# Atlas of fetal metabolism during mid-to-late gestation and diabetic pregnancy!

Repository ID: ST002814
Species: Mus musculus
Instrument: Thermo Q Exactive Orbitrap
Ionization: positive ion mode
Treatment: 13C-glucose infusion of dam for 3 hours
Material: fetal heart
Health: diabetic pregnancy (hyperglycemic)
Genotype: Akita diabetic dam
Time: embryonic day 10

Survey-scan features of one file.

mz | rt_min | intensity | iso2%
194.1179 | 1.97 | 2.8e5 | -
173.1177 | 1.97 | 2.6e5 | -
167.1071 | 1.97 | 2.6e5 | -
590.3615 | 1.97 | 2.2e5 | -
230.1399 | 1.97 | 2.2e5 | -
395.3641 | 2.07 | 2.4e5 | -
425.1579 | 2.07 | 1.6e5 | -
383.3275 | 2.12 | 1.7e5 | -
342.3121 | 2.12 | 1.4e5 | -
316.1761 | 2.12 | 1.3e5 | -
134.0716 | 2.12 | 1.3e5 | -
128.1074 | 2.12 | 1.2e5 | -
311.3062 | 2.12 | 1.0e5 | -
455.3351 | 2.12 | 1.0e5 | -
145.1227 | 2.12 | 8.7e4 | -
353.2669 | 2.18 | 2.7e5 | -
441.1528 | 2.18 | 2.7e5 | -
385.3432 | 2.18 | 2.7e5 | -
381.2983 | 2.18 | 2.1e5 | -
162.1129 | 2.18 | 2.1e5 | -
192.0695 | 2.18 | 2.1e5 | -
144.1023 | 2.18 | 1.5e5 | -
323.1108 | 2.18 | 1.3e5 | -
229.1679 | 2.18 | 1.2e5 | -
127.1122 | 2.18 | 1.1e5 | -
197.0814 | 2.18 | 1.0e5 | -
100.0764 | 2.22 | 1.5e5 | -
296.0995 | 2.28 | 2.3e5 | -
210.1105 | 2.28 | 1.5e5 | -
172.0973 | 2.28 | 1.5e5 | -
161.0714 | 2.28 | 1.0e5 | -
174.0555 | 2.28 | 9.7e4 | -
231.1709 | 2.28 | 7.1e4 | -
132.1024 | 2.33 | 1.1e5 | -
147.0557 | 2.33 | 7.3e4 | -
86.0609 | 2.33 | 6.6e4 | -
280.3898 | 2.37 | 9.6e4 | -
131.0707 | 2.37 | 9.4e4 | -
175.0870 | 2.37 | 6.3e4 | -
224.1498 | 2.37 | 6.0e4 | -
143.0819 | 2.37 | 4.9e4 | -
245.1002 | 2.43 | 2.1e5 | -
178.0615 | 2.43 | 1.1e5 | -
203.1395 | 2.43 | 9.6e4 | -
152.0711 | 2.43 | 7.6e4 | -
190.1079 | 2.48 | 2.8e5 | -
304.3004 | 2.48 | 1.2e5 | -
210.1343 | 2.53 | 1.6e5 | -
159.1133 | 2.53 | 1.1e5 | -
141.0774 | 2.53 | 8.8e4 | -
193.1078 | 2.53 | 8.4e4 | -
136.0211 | 2.53 | 4.6e4 | -
609.3465 | 2.53 | 4.4e4 | -
246.1343 | 2.53 | 4.1e4 | -
213.1603 | 2.53 | 3.2e4 | -
112.0764 | 2.59 | 7.0e4 | -
120.0661 | 2.59 | 7.0e4 | -
97.0404 | 2.64 | 1.1e5 | -
204.0697 | 2.64 | 7.7e4 | -
197.0580 | 2.64 | 7.2e4 | -
213.0663 | 2.64 | 4.9e4 | -
154.0503 | 2.64 | 4.9e4 | -
148.0431 | 2.64 | 4.4e4 | -
210.0803 | 2.64 | 4.4e4 | -
233.1866 | 2.64 | 4.2e4 | -
124.0974 | 2.64 | 3.8e4 | -
188.0606 | 2.64 | 2.9e4 | -
250.0940 | 2.69 | 1.1e5 | -
166.1079 | 2.69 | 9.3e4 | -
234.1341 | 2.69 | 9.1e4 | -
170.0930 | 2.69 | 7.4e4 | -
161.0926 | 2.69 | 7.1e4 | -
155.0819 | 2.69 | 7.0e4 | -
291.1920 | 2.69 | 6.7e4 | -
148.0972 | 2.69 | 4.9e4 | -
146.0726 | 2.69 | 4.2e4 | -
149.0813 | 2.69 | 3.9e4 | -
189.0665 | 2.69 | 3.9e4 | -
124.1126 | 2.69 | 3.7e4 | -
191.1112 | 2.69 | 3.6e4 | -
150.0588 | 2.69 | 3.1e4 | -
205.0611 | 2.69 | 2.6e4 | -
175.0508 | 2.74 | 2.8e5 | -
214.1077 | 2.74 | 6.2e4 | -
185.0984 | 2.74 | 5.4e4 | -
233.1504 | 2.74 | 5.1e4 | -
237.1340 | 2.74 | 4.8e4 | -
174.0226 | 2.74 | 4.3e4 | -
147.0768 | 2.74 | 3.9e4 | -
617.3222 | 2.74 | 3.5e4 | -
135.0809 | 2.74 | 2.5e4 | -
252.1097 | 2.80 | 5.5e4 | -
156.0659 | 2.80 | 2.6e4 | -
216.0666 | 2.80 | 2.1e4 | -
188.0924 | 2.85 | 1.1e5 | -
192.0882 | 2.85 | 3.8e4 | -
208.1188 | 2.85 | 2.0e4 | -
144.9825 | 2.90 | 1.7e5 | -
148.1336 | 2.90 | 1.6e5 | -
380.0877 | 2.90 | 1.6e5 | -
138.0554 | 2.90 | 9.0e4 | -
85.0657 | 2.90 | 6.0e4 | -
196.1186 | 2.90 | 5.3e4 | -
213.0949 | 2.90 | 4.3e4 | -
146.0274 | 2.90 | 3.9e4 | -
206.0674 | 2.90 | 2.1e4 | -
121.0402 | 2.90 | 1.9e4 | -
262.0246 | 2.95 | 1.2e5 | -
240.1025 | 2.95 | 9.4e4 | -
176.0922 | 2.95 | 7.9e4 | -
281.2957 | 2.95 | 5.6e4 | -
245.1501 | 2.95 | 3.1e4 | -
211.1446 | 2.95 | 2.9e4 | -
183.0407 | 2.95 | 1.8e4 | -
124.0399 | 3.00 | 2.1e5 | -
168.1024 | 3.00 | 1.6e5 | -
168.0661 | 3.00 | 1.3e5 | -
170.0817 | 3.00 | 1.0e5 | -
163.0507 | 3.00 | 7.9e4 | -
261.1214 | 3.00 | 3.7e4 | -
286.1038 | 3.00 | 3.7e4 | -
150.0554 | 3.00 | 2.2e4 | -
242.0871 | 3.00 | 2.1e4 | -
223.0970 | 3.00 | 2.0e4 | -
221.0961 | 3.00 | 1.9e4 | -
229.0825 | 3.00 | 1.8e4 | -
312.1307 | 3.00 | 1.7e4 | -
174.1130 | 3.05 | 2.7e5 | -
212.1754 | 3.05 | 4.9e4 | -
269.1613 | 3.05 | 4.6e4 | -
118.0617 | 3.05 | 2.7e4 | -
151.0619 | 3.05 | 2.5e4 | -
218.0568 | 3.05 | 1.9e4 | -
270.2797 | 3.05 | 1.8e4 | -
232.1669 | 3.05 | 1.7e4 | -
367.1719 | 3.05 | 1.5e4 | -
262.0926 | 3.05 | 1.5e4 | -
189.1240 | 3.11 | 8.1e4 | -
283.1043 | 3.11 | 4.2e4 | -
164.0458 | 3.11 | 3.0e4 | -
187.0582 | 3.11 | 2.1e4 | -
137.0813 | 3.11 | 1.8e4 | -
178.1079 | 3.11 | 1.6e4 | -
153.0316 | 3.11 | 1.5e4 | -
101.0604 | 3.16 | 9.5e4 | -
122.0242 | 3.16 | 2.8e4 | -
228.2692 | 3.16 | 2.3e4 | -
238.1289 | 3.16 | 2.0e4 | -
134.0816 | 3.21 | 2.8e5 | -
140.0346 | 3.21 | 2.1e5 | -
219.0190 | 3.21 | 1.2e5 | -
235.1649 | 3.21 | 2.0e4 | -
203.0921 | 3.21 | 2.0e4 | -
248.1136 | 3.21 | 1.5e4 | -
272.2783 | 3.21 | 1.5e4 | -
317.1501 | 3.26 | 1.4e5 | -
150.1129 | 3.26 | 1.0e5 | -
219.1345 | 3.26 | 7.3e4 | -
238.0940 | 3.26 | 5.8e4 | -
111.0559 | 3.26 | 4.7e4 | -
221.0159 | 3.26 | 4.3e4 | -
203.1032 | 3.26 | 3.4e4 | -
172.0431 | 3.26 | 3.1e4 | -
241.0010 | 3.26 | 3.0e4 | -
268.2205 | 3.26 | 2.6e4 | -
154.0615 | 3.26 | 2.5e4 | -
245.0596 | 3.26 | 2.4e4 | -
378.0720 | 3.26 | 2.0e4 | -
230.0854 | 3.26 | 2.0e4 | -
187.1164 | 3.26 | 1.9e4 | -
213.1602 | 3.26 | 1.6e4 | -
212.0790 | 3.26 | 1.6e4 | -
197.1290 | 3.26 | 1.3e4 | -
206.0817 | 3.32 | 6.3e4 | -
113.0352 | 3.32 | 3.3e4 | -
277.1998 | 3.32 | 2.6e4 | -
223.1087 | 3.32 | 2.4e4 | -
236.0453 | 3.32 | 2.3e4 | -
271.2749 | 3.37 | 8.7e4 | -
212.0140 | 3.37 | 7.2e4 | -
267.9893 | 3.37 | 3.1e4 | -
268.0896 | 3.37 | 3.0e4 | -
165.0866 | 3.37 | 3.0e4 | -
175.1163 | 3.37 | 2.5e4 | -
268.0926 | 3.37 | 2.3e4 | -
253.2643 | 3.37 | 2.2e4 | -
196.0975 | 3.37 | 1.6e4 | -
247.1118 | 3.37 | 1.4e4 | -
202.1079 | 3.42 | 2.2e5 | -
479.1930 | 3.42 | 1.5e5 | -
271.1146 | 3.42 | 1.0e5 | -
256.1661 | 3.42 | 8.8e4 | -
190.0504 | 3.42 | 7.6e4 | -
269.1016 | 3.42 | 6.2e4 | -
220.1564 | 3.42 | 5.0e4 | -
273.1211 | 3.42 | 4.7e4 | -
180.1023 | 3.42 | 3.8e4 | -
354.2857 | 3.42 | 2.0e4 | -
220.1402 | 3.42 | 1.6e4 | -
434.3353 | 3.42 | 1.6e4 | -
